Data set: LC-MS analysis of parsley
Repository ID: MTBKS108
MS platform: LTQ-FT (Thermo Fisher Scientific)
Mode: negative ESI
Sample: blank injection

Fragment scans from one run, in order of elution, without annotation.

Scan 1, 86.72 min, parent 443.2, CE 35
abundant: m/z 337.1, 353.4, 387.5, 389.4, 424.8, 425.6
less abundant: m/z 197.3, 225.4, 335.3, 355.3, 388.5, 397.1, 399.7, 407.4

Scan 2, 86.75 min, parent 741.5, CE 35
abundant: m/z 505.4
less abundant: m/z 277.3, 483.3, 697.7
low abundance: m/z 281.6, 299.0, 413.3, 487.5, 676.7, 697.1, 714.2, 721.8, 723.1, 738.0

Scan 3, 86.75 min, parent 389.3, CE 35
abundant: m/z 371.3
less abundant: m/z 343.3, 372.4, 373.4
low abundance: m/z 131.1, 213.1, 325.1, 344.9, 353.4, 374.6

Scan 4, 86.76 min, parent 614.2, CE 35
abundant: m/z 343.5, 346.8, 529.6, 540.2, 568.3, 569.7, 578.2, 583.3, 591.0, 595.3, 596.7, 604.7, 614.0
less abundant: m/z 546.1

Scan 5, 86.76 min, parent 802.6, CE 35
abundant: m/z 742.6, 743.7, 757.5
less abundant: m/z 255.6, 547.6, 552.0, 569.0, 715.0, 738.2, 755.8, 759.8, 785.4, 802.9
low abundance: m/z 765.6

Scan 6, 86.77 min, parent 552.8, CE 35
abundant: m/z 203.9, 221.8, 456.3, 506.2, 508.9, 516.2, 534.3, 535.1
less abundant: m/z 168.7, 220.0, 331.1, 507.2, 517.7, 538.9

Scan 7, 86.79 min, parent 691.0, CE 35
abundant: m/z 581.2, 645.1, 673.0, 690.7
less abundant: m/z 415.4, 436.7, 569.1, 597.0, 610.7, 643.8, 646.2, 646.9, 667.5, 672.0

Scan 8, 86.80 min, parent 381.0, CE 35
abundant: m/z 293.3, 297.3, 313.4, 319.2, 333.3, 334.3, 335.2, 337.2, 345.4, 362.6, 363.6, 365.3, 372.3
less abundant: m/z 344.5

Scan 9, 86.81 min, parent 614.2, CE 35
abundant: m/z 335.4, 458.3, 549.6, 568.2, 595.9
less abundant: m/z 219.1, 282.0, 291.4, 306.3, 529.9, 578.4, 601.8
low abundance: m/z 220.9, 581.4

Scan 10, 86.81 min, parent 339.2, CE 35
abundant: m/z 321.3, 323.3
less abundant: m/z 183.1, 295.2
low abundance: m/z 158.6, 184.2, 254.5, 269.3, 269.9, 271.3, 285.2, 297.3, 303.4, 322.3

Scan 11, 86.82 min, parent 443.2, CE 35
abundant: m/z 299.0, 337.6, 353.3, 387.5, 389.3, 407.1, 425.0
less abundant: m/z 277.3, 335.5, 375.1, 381.5, 397.3, 399.5, 426.0

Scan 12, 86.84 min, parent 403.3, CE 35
abundant: m/z 339.2, 357.2, 385.1, 387.5
less abundant: m/z 163.1, 273.3, 343.0, 358.9, 359.9, 397.4
low abundance: m/z 229.1, 275.4, 313.2, 361.1
